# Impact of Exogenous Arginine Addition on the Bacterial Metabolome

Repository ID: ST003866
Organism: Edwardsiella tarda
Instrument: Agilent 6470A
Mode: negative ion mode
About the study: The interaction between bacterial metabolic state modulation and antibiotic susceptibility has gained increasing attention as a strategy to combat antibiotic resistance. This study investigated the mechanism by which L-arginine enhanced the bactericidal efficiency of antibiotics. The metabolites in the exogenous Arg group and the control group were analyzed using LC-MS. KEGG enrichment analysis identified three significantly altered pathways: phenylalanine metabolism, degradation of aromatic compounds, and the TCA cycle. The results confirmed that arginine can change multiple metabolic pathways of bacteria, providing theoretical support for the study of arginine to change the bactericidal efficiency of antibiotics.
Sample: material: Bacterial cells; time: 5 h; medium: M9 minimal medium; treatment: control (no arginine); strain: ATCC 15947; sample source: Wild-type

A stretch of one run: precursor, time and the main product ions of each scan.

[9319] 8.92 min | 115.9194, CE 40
115.9196 (100), 99.9245 (33), 100.9246 (2)

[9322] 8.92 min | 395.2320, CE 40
227.2015 (100), 228.2050 (4), 78.9578 (3), 185.0215 (2), 110.9839 (2), 227.2551 (1), 219.0798 (1), 227.1332 (1)

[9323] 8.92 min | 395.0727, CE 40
227.2014 (100), 185.0213 (3), 218.2111 (2), 78.9577 (2), 110.9839 (2), 228.2042 (2), 167.0105 (1), 227.1457 (1)

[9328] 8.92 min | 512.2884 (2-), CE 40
267.2326 (100), 512.2875 (57), 152.9947 (39), 78.9576 (19), 218.1706 (16), 253.2170 (8), 757.3436 (7), 268.2362 (6), 218.1328 (6), 196.0364 (4)

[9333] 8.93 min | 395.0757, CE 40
227.2015 (100), 228.2049 (3), 185.0210 (3), 78.9578 (3), 110.9840 (3), 167.0105 (2)

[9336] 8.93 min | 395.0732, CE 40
227.2020 (100), 228.2047 (3), 78.9578 (3), 110.9840 (2), 185.0211 (2), 167.0105 (2), 227.1477 (1)

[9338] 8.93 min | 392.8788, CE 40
225.1855 (100), 325.1853 (12), 78.9576 (8), 110.9838 (7), 167.0104 (4), 225.2116 (3), 111.1124 (3), 356.0221 (3), 352.9908 (3), 225.2061 (2)

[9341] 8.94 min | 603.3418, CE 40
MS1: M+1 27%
152.9949 (100), 603.3428 (83), 267.2328 (81), 78.9578 (62), 217.7453 (14), 335.1016 (7), 96.9687 (6), 116.9272 (6), 268.2355 (4), 224.8376 (3)

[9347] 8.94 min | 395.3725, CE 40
227.2015 (100), 228.2048 (5), 78.9578 (4), 110.9840 (3), 167.0105 (3), 185.0215 (2), 217.9836 (2), 227.1465 (1)

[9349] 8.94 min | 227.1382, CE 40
217.7982 (100), 217.7710 (44)

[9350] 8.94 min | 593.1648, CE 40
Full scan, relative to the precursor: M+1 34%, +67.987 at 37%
152.9947 (100), 78.9578 (53), 479.1728 (27), 167.0106 (13), 267.2332 (11), 324.0852 (10), 153.9983 (8), 164.9267 (8), 347.1285 (7), 146.9608 (6)

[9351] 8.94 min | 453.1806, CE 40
112.9843 (100), 227.2010 (63), 248.9600 (34), 180.9723 (17), 395.2196 (15), 78.9581 (8), 228.2046 (8), 255.2261 (6), 110.9842 (4), 254.2200 (4)

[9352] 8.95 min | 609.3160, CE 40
152.9947 (100), 78.9577 (46), 609.3165 (22), 421.2367 (21), 267.2327 (9), 96.9684 (7), 171.0060 (4), 224.8378 (4), 58.9028 (3), 431.9221 (3)

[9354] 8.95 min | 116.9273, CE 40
116.9277 (100), 99.9246 (20), 100.9247 (4)

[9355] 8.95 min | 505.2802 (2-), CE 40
267.2325 (100), 253.2170 (70), 152.9947 (58), 505.2818 (52), 217.9847 (51), 241.2170 (47), 438.2631 (39), 78.9579 (32), 303.4488 (9), 743.3221 (9)

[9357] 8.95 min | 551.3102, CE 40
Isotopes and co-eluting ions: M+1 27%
267.2328 (100), 551.3123 (33), 152.9947 (29), 78.9578 (25), 464.2777 (24), 218.0074 (18), 217.9800 (16), 483.2620 (14), 253.2175 (9), 255.2241 (7)

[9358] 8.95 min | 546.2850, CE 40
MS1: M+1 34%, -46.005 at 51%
253.2170 (100), 152.9948 (96), 78.9578 (57), 546.2839 (54), 292.0602 (18), 267.2335 (15), 479.1741 (12), 96.9684 (10), 450.2604 (8), 192.9883 (7)

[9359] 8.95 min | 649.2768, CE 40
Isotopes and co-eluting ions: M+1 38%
78.9578 (100), 152.9947 (75), 171.0049 (46), 649.2773 (27), 267.2339 (24), 421.2410 (10), 580.1574 (9), 519.7000 (8), 407.4125 (8), 54.9403 (7)

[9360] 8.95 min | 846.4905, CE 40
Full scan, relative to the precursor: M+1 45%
450.2624 (100), 253.2168 (100), 227.2008 (52), 78.9577 (36), 152.9945 (34), 395.2193 (26), 224.8558 (21), 722.0173 (15), 407.2231 (14), 310.0849 (12)

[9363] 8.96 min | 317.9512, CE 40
218.0530 (100), 112.9845 (77), 218.0261 (35), 113.9881 (35), 66.9145 (12), 268.9857 (12), 136.8458 (11), 144.9038 (10)

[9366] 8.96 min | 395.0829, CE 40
227.2015 (100), 167.0106 (5), 78.9578 (5), 110.9840 (4), 185.0213 (2), 228.2051 (2), 219.0864 (1)

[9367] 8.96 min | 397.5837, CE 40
229.2075 (100), 227.2014 (73), 228.2047 (51), 78.9578 (11), 110.9840 (7), 167.0106 (5), 169.0151 (4), 230.2101 (3), 80.9621 (3), 187.0256 (2)

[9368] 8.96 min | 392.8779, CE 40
225.1855 (100), 325.1842 (14), 110.9839 (8), 78.9580 (6), 167.0103 (5), 352.9834 (5), 185.0220 (4), 65.9720 (3)

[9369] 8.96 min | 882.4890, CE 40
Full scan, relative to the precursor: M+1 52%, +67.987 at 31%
267.2329 (100), 227.2012 (61), 464.2782 (53), 395.2197 (27), 217.9099 (13), 78.9578 (13), 882.4939 (10), 228.2047 (6), 110.9842 (4), 167.0111 (3)

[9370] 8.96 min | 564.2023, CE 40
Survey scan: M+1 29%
152.9949 (100), 78.9578 (93), 564.2049 (54), 267.2329 (32), 196.8941 (24), 253.2164 (20), 179.8915 (15), 141.9590 (13), 178.8845 (12), 115.9195 (12)

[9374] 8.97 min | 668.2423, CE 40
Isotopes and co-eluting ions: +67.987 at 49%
267.2328 (100), 464.2771 (43), 532.2653 (19), 112.9845 (18), 78.9578 (11), 220.8959 (8), 220.9205 (7), 227.2007 (6), 228.2045 (6), 267.2656 (5)

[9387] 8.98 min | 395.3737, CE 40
227.2016 (100), 167.0106 (8), 78.9578 (7), 110.9841 (6), 228.2047 (6), 185.0214 (2)

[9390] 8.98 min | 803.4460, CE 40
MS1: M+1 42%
152.9948 (100), 78.9578 (53), 407.2201 (53), 227.2009 (21), 395.2200 (12), 112.9844 (8), 96.9688 (6), 171.0056 (4), 267.2315 (4), 307.1546 (3)

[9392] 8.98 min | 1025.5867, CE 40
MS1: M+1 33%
152.9948 (100), 78.9578 (70), 267.2328 (59), 1025.5862 (34), 560.2997 (29), 96.9684 (7), 253.2174 (5), 993.5534 (4), 561.3041 (4), 421.2373 (3)

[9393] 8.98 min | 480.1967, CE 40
253.2180 (100), 152.9951 (27), 78.9579 (13), 227.0324 (4), 253.2440 (2), 253.2812 (2), 227.2011 (1), 171.0053 (1), 96.9683 (1)

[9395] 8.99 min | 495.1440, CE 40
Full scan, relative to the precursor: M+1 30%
495.1459 (100), 78.9578 (66), 193.9071 (39), 196.8942 (34), 179.8913 (31), 178.8835 (24), 115.9196 (21), 194.9149 (17), 99.9246 (14), 116.9273 (13)

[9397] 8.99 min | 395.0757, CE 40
227.2015 (100), 78.9578 (8), 167.0106 (8), 110.9841 (7), 228.2046 (2), 185.0213 (2)

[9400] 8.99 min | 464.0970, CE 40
267.2331 (100), 78.9578 (4), 214.0478 (2), 140.0106 (1), 196.0373 (1)

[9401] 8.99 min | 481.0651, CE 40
253.2173 (100), 152.9948 (28), 78.9578 (14), 227.0324 (4), 171.0057 (2), 254.2201 (1), 253.2810 (1), 96.9688 (1), 219.0935 (1)

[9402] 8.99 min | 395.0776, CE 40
228.2049 (100), 227.2013 (40), 78.9578 (13), 167.0107 (10), 110.9841 (9), 217.8484 (3), 168.0141 (3), 229.2075 (3), 185.0217 (2), 57.0501 (1)

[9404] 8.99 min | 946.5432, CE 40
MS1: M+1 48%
481.2567 (100), 253.2170 (95), 152.9948 (27), 78.9578 (13), 482.2596 (7), 254.2208 (3), 253.1861 (3), 267.2330 (2), 253.2490 (2), 227.0314 (2)

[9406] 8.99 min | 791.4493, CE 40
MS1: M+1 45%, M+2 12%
227.2013 (100), 395.2199 (73), 78.9578 (9), 167.0104 (8), 110.9840 (7), 228.2046 (2), 396.2225 (2), 185.0206 (2)

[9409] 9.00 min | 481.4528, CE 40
253.2172 (100), 152.9948 (28), 78.9578 (14), 254.2205 (6), 227.0323 (4), 218.0714 (4), 96.9687 (1), 171.0058 (1), 253.2820 (1), 245.0430 (1)

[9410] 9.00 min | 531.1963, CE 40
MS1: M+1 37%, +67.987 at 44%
267.2328 (100), 227.2012 (44), 464.2773 (41), 395.2202 (22), 78.9578 (10), 463.2067 (10), 167.0110 (7), 110.9838 (4), 140.0111 (3), 152.9946 (3)

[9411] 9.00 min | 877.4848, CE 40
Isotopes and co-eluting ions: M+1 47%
481.2571 (100), 253.2170 (98), 152.9949 (25), 78.9580 (17), 254.2208 (4), 694.0712 (4), 525.2675 (4), 227.0326 (4), 175.8308 (3), 90.0836 (3)

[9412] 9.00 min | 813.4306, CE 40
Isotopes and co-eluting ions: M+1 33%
227.2012 (100), 395.2200 (72), 78.9578 (11), 167.0108 (9), 110.9841 (8), 813.4368 (6), 228.2050 (3), 396.2246 (3), 224.8475 (2), 185.0210 (2)

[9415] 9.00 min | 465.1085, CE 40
267.2332 (100), 268.2365 (60), 78.9579 (4), 214.0479 (4), 140.0105 (2), 196.0370 (1), 269.2392 (1)

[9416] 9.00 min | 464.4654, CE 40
267.2332 (100), 268.2362 (6), 78.9578 (4), 214.0481 (2), 140.0106 (2), 267.1639 (1)

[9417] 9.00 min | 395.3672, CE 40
227.2014 (100), 167.0105 (9), 78.9578 (9), 110.9840 (7), 228.2047 (7), 185.0212 (2), 227.2566 (1)

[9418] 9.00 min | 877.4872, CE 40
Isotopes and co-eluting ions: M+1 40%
253.2169 (100), 481.2572 (98), 152.9950 (34), 78.9578 (16), 632.7573 (5), 570.0182 (5), 167.8400 (4), 188.1318 (4)

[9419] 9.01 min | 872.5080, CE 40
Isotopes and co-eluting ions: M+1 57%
152.9948 (100), 78.9578 (61), 407.2197 (60), 267.2330 (57), 464.2778 (32), 219.1187 (7), 219.0919 (5), 96.9684 (5), 279.2332 (3), 253.2171 (3)

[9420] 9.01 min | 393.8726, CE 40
227.2020 (100), 167.0107 (10), 78.9579 (10), 110.9841 (8), 185.0211 (3), 227.2554 (1)

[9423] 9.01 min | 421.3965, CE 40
253.2175 (100), 254.2203 (6), 185.0212 (3), 78.9578 (3), 110.9838 (2), 167.0105 (1)

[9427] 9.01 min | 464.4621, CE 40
267.2331 (100), 268.2361 (5), 78.9578 (3), 214.0480 (2), 140.0105 (2), 267.1651 (1)

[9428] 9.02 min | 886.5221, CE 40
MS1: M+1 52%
267.2328 (100), 464.2776 (58), 253.2170 (43), 421.2354 (21), 78.9577 (5), 268.2359 (4), 465.2798 (3), 214.0477 (2), 254.2205 (1), 140.0108 (1)

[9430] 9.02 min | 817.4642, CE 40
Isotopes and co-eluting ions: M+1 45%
253.2170 (100), 227.2010 (61), 421.2355 (49), 395.2196 (48), 78.9577 (9), 167.0105 (8), 110.9837 (7), 185.0201 (4), 254.2209 (2), 228.2047 (2)

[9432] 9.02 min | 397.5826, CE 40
229.2074 (100), 227.2012 (73), 228.2046 (50), 78.9578 (16), 110.9839 (10), 167.0103 (9), 169.0147 (7), 168.0138 (5), 112.9882 (4), 230.2096 (3)

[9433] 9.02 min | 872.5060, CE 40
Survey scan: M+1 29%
152.9948 (100), 78.9578 (62), 407.2202 (61), 267.2327 (54), 464.2770 (36), 218.0904 (10), 96.9680 (5), 218.0640 (4), 253.2166 (3), 150.9787 (2)

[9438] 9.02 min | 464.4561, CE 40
267.2332 (100), 268.2360 (4), 78.9578 (4), 214.0480 (2), 140.0108 (2), 267.3041 (1)

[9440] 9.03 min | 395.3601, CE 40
227.2013 (100), 167.0104 (9), 78.9578 (9), 228.2048 (7), 110.9839 (7), 185.0211 (2), 227.1479 (1)

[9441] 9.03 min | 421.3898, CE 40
253.2175 (100), 254.2204 (5), 185.0212 (3), 78.9578 (3), 110.9840 (2), 253.2820 (1)

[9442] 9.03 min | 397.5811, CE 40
229.2072 (100), 227.2011 (73), 228.2045 (53), 78.9577 (17), 110.9840 (11), 167.0103 (9), 169.0151 (7), 218.1487 (5), 168.0135 (4), 112.9880 (4)

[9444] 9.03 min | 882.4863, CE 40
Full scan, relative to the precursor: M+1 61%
267.2326 (100), 464.2770 (55), 227.2008 (45), 395.2198 (24), 78.9577 (14), 882.4906 (8), 167.0102 (5), 110.9835 (4), 267.2657 (4), 227.1753 (3)

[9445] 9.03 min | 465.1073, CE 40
267.2336 (100), 268.2363 (29), 214.0478 (3), 78.9578 (2), 140.0106 (1), 267.1639 (1), 196.0372 (1)

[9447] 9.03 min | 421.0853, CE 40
253.2173 (100), 78.9578 (3), 185.0212 (3), 110.9839 (3), 167.0103 (1), 253.1526 (1)

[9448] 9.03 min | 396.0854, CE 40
228.2047 (100), 227.2011 (34), 78.9578 (13), 167.0105 (10), 110.9839 (9), 229.2077 (3), 185.0208 (2), 168.0138 (2), 57.0501 (1), 228.2733 (1)

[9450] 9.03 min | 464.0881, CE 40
267.2332 (100), 78.9578 (3), 214.0479 (2), 140.0107 (1), 267.3023 (1), 268.2358 (1), 267.1456 (1)

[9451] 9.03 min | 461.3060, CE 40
267.2328 (100), 446.5184 (70), 253.2200 (61), 68.9664 (58)

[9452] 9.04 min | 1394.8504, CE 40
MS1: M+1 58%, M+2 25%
267.2329 (100), 464.2776 (81), 268.2359 (4), 465.2807 (4), 214.0468 (2), 140.0103 (2), 196.0368 (1)

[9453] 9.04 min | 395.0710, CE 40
227.2013 (100), 78.9578 (10), 167.0105 (9), 110.9840 (8), 219.0902 (2), 228.2061 (2), 185.0210 (2), 227.1470 (1)

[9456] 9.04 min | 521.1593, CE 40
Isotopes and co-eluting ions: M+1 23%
521.1610 (100), 196.8941 (48), 78.9578 (47), 193.9069 (30), 178.8834 (29), 179.8914 (16), 99.9245 (15), 180.8991 (13), 116.9271 (11), 152.9947 (11)

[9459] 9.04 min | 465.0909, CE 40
267.2333 (100), 268.2365 (63), 78.9578 (10), 140.0106 (3), 214.0480 (3), 218.0593 (2), 196.0373 (1)

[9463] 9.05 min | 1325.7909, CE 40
267.2327 (100), 464.2770 (85), 227.2005 (10), 395.2197 (9), 218.8445 (7), 218.8239 (6), 465.2809 (5), 267.2654 (5), 218.8642 (4), 218.8908 (3)

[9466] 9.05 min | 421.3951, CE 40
253.2174 (100), 254.2204 (5), 78.9578 (3), 185.0212 (3), 110.9839 (2), 167.0104 (1), 253.2819 (1)

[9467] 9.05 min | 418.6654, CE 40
220.4415 (100), 220.4151 (54), 116.7885 (28), 411.0790 (26), 224.7681 (26), 52.1439 (25), 140.0748 (23)

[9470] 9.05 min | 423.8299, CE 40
255.2234 (100), 253.2171 (56), 254.2205 (50), 256.2261 (7), 227.2010 (6), 78.9578 (5), 110.9840 (4), 185.0208 (3), 187.0253 (2), 112.9885 (1)

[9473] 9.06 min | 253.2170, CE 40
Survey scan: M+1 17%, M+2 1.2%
253.2173 (100), 253.1407 (1), 253.1519 (1), 253.2790 (1)

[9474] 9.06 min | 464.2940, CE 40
267.2332 (100), 78.9577 (3), 214.0477 (2), 268.2362 (2), 140.0108 (1), 267.1637 (1)

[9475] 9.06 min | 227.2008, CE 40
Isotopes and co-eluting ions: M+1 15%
227.2012 (100), 221.8302 (1)

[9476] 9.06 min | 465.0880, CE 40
267.2330 (100), 268.2364 (99), 78.9578 (9), 214.0479 (4), 140.0104 (3), 196.0366 (2), 267.3026 (1), 268.3056 (1), 67.0577 (1)

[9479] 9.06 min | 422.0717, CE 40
253.2175 (100), 254.2206 (65), 78.9578 (5), 110.9840 (4), 185.0213 (3), 167.0107 (2), 253.2815 (1), 255.2226 (1)

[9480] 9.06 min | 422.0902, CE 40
253.2173 (100), 254.2207 (98), 78.9578 (8), 110.9839 (6), 185.0210 (5), 167.0103 (2), 255.2234 (2), 218.8389 (2)

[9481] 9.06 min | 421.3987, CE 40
253.2174 (100), 254.2203 (6), 185.0212 (3), 78.9578 (3), 110.9841 (3), 253.1528 (1), 167.0106 (1)

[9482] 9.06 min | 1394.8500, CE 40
267.2328 (100), 464.2774 (71), 465.2805 (34), 268.2360 (32), 214.0473 (3), 253.2168 (2), 140.0107 (2), 196.0368 (1), 951.5460 (1), 908.4929 (1)

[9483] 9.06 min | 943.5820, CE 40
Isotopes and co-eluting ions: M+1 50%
267.2327 (100), 464.2775 (35), 478.2940 (25), 268.2361 (6), 78.9577 (5), 465.2823 (3), 479.2980 (2), 253.2165 (2), 464.3534 (1), 214.0476 (1)

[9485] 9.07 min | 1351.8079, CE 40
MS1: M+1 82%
267.2326 (100), 464.2772 (86), 253.2169 (18), 421.2363 (14), 465.2821 (3), 268.2357 (3), 214.0471 (3), 464.3526 (2), 220.9091 (2), 464.1992 (2)

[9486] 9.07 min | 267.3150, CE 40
217.7648 (100), 217.7918 (76), 267.3170 (75)

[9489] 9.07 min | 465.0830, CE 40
267.2336 (100), 268.2363 (33), 78.9578 (4), 214.0479 (3), 140.0105 (2), 196.0372 (1)

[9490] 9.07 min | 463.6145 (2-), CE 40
267.2330 (100), 78.9577 (2), 214.0476 (2), 218.5004 (2), 66.8070 (2), 140.0107 (1), 267.3024 (1), 196.0373 (1)

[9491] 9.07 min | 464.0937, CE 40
267.2332 (100), 78.9578 (3), 214.0478 (2), 140.0102 (1), 196.0381 (1)

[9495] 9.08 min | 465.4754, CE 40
268.2364 (100), 267.2329 (35), 78.9577 (5), 269.2388 (2), 214.0478 (2), 140.0107 (2), 67.0577 (1), 268.1657 (1)

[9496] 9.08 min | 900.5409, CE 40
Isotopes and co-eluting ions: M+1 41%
267.2326 (100), 253.2171 (62), 478.2931 (58), 421.2360 (31), 78.9578 (7), 479.2979 (4), 268.2352 (4), 254.2215 (3), 224.8284 (2), 721.3770 (2)

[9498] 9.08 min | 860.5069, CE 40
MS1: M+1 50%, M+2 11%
267.2328 (100), 464.2776 (62), 227.2011 (26), 395.2199 (16), 78.9578 (6), 167.0107 (3), 465.2816 (3), 218.8103 (3), 218.8332 (2), 268.2361 (2)

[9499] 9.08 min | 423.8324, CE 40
255.2233 (100), 253.2171 (58), 254.2204 (51), 256.2254 (6), 227.2013 (6), 78.9578 (6), 110.9840 (4), 187.0253 (2), 185.0210 (2), 218.8031 (2)

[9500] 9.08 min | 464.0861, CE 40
267.2330 (100), 78.9578 (3), 268.2365 (3), 214.0479 (2), 140.0107 (2), 196.0381 (1)

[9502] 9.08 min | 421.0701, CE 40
253.2173 (100), 254.2203 (4), 185.0214 (3), 78.9578 (3), 110.9839 (2), 167.0105 (1), 253.2818 (1)

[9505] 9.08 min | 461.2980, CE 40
218.7205 (100), 267.2324 (15), 63.9978 (13), 121.4787 (12), 69.8918 (10), 279.4915 (10), 174.6026 (10)

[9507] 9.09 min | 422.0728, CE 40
253.2174 (100), 254.2206 (64), 78.9578 (5), 110.9839 (4), 185.0210 (4), 167.0104 (1), 253.1532 (1)

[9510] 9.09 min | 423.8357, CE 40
255.2233 (100), 253.2171 (61), 254.2204 (52), 256.2259 (7), 78.9578 (6), 227.2012 (6), 110.9839 (4), 185.0214 (3), 187.0253 (2), 218.8259 (2)

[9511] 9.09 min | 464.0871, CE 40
267.2329 (100), 78.9577 (4), 214.0474 (2), 140.0106 (1)

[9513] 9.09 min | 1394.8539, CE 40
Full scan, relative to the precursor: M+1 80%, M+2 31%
267.2328 (100), 464.2774 (79), 465.2808 (3), 268.2368 (3), 253.2169 (2), 214.0470 (2), 267.3017 (2), 218.8509 (2), 218.8307 (1), 218.8710 (1)

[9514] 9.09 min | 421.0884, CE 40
253.2173 (100), 254.2200 (3), 185.0209 (3), 110.9840 (2), 78.9579 (2), 167.0103 (1)

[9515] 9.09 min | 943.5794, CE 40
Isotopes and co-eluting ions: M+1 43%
267.2326 (100), 464.2773 (35), 478.2941 (25), 268.2363 (6), 78.9578 (5), 214.0479 (2), 465.2803 (2), 464.3526 (1), 152.9945 (1), 253.2186 (1)

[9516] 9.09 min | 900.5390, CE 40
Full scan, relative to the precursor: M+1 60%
267.2326 (100), 478.2933 (64), 253.2168 (58), 421.2356 (33), 78.9580 (7), 268.2374 (4), 479.2980 (3), 228.0640 (3), 254.2207 (2), 422.2400 (2)

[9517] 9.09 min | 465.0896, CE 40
267.2329 (100), 268.2363 (82), 78.9578 (9), 214.0477 (4), 140.0106 (3), 196.0371 (2), 218.1173 (2), 218.1445 (1), 67.0577 (1)

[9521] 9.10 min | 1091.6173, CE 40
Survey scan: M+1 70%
267.2327 (100), 626.3312 (92), 464.2779 (19), 78.9578 (17), 196.0375 (12), 152.9949 (11), 627.3335 (6), 140.0110 (5), 268.2350 (4), 218.8159 (4)

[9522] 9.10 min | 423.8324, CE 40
255.2233 (100), 253.2171 (56), 254.2204 (50), 256.2259 (7), 227.2013 (7), 78.9578 (5), 110.9840 (4), 185.0213 (2), 187.0254 (2), 218.8538 (2)

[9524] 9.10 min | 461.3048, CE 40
194.0818 (100), 327.6621 (48), 178.2294 (43), 101.0939 (38)

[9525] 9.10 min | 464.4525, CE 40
267.2330 (100), 268.2360 (4), 78.9578 (4), 214.0480 (2), 140.0107 (1), 196.0374 (1)

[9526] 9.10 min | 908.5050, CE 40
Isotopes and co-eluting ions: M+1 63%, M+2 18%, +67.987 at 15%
267.2328 (100), 253.2170 (60), 464.2775 (45), 421.2356 (23), 908.5035 (9), 78.9578 (9), 268.2364 (4), 214.0475 (2), 110.9839 (2), 140.0105 (2)

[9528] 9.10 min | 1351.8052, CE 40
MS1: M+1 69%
267.2327 (100), 464.2770 (75), 253.2162 (24), 421.2353 (14), 218.0461 (9), 218.0193 (7), 268.2351 (4), 214.0477 (3), 464.1995 (3), 465.2843 (2)

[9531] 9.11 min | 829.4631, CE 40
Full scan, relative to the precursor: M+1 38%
152.9948 (100), 407.2199 (70), 78.9578 (54), 253.2172 (27), 421.2350 (13), 96.9681 (4), 408.2231 (2), 253.1898 (2), 171.0048 (2), 112.9838 (2)

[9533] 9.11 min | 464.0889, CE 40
267.2330 (100), 78.9578 (4), 268.2364 (2), 214.0481 (2), 140.0108 (1), 196.0384 (1)

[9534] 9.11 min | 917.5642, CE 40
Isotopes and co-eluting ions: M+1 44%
267.2327 (100), 255.2327 (93), 464.2772 (56), 452.2776 (52), 78.9577 (8), 465.2836 (4), 268.2365 (3), 140.0105 (3), 256.2360 (3), 218.8447 (3)

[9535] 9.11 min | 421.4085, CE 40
253.2173 (100), 254.2204 (4), 78.9578 (3), 185.0211 (3), 110.9840 (2), 167.0107 (1), 253.2811 (1), 218.8150 (1)

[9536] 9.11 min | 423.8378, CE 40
255.2233 (100), 253.2171 (59), 254.2204 (51), 227.2009 (9), 256.2264 (7), 78.9577 (5), 217.8270 (5), 110.9841 (4), 185.0210 (2), 187.0249 (2)

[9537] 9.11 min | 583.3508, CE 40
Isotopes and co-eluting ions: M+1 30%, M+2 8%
267.2329 (100), 583.3527 (19), 78.9577 (6), 152.9945 (3), 268.2365 (3), 218.8620 (2), 174.9551 (1), 555.3153 (1), 267.1629 (1)

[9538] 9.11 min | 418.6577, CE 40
414.0465 (100), 324.2097 (89), 398.0305 (86), 247.0022 (85), 107.1334 (80), 150.9995 (75)

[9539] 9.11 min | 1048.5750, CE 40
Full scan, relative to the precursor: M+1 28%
267.2326 (100), 626.3309 (65), 464.2767 (25), 78.9578 (15), 152.9947 (12), 196.0370 (9), 627.3356 (7), 268.2362 (4), 140.0107 (4), 214.0485 (2)

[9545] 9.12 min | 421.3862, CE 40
253.2173 (100), 254.2202 (4), 185.0213 (3), 78.9578 (3), 110.9840 (2), 218.8464 (1), 253.1545 (1)

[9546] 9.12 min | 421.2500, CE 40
253.2174 (100), 254.2203 (7), 78.9577 (3), 110.9840 (3), 185.0212 (3), 253.2821 (1)

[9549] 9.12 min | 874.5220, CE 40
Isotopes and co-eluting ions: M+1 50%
255.2327 (100), 452.2780 (58), 253.2170 (46), 421.2358 (22), 78.9578 (7), 256.2364 (3), 453.2810 (3), 214.0483 (2), 254.2209 (2), 152.9951 (2)

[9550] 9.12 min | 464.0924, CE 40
267.2329 (100), 268.2362 (4), 78.9577 (3), 214.0481 (3), 140.0108 (1), 196.0373 (1), 218.8180 (1), 267.1623 (1)
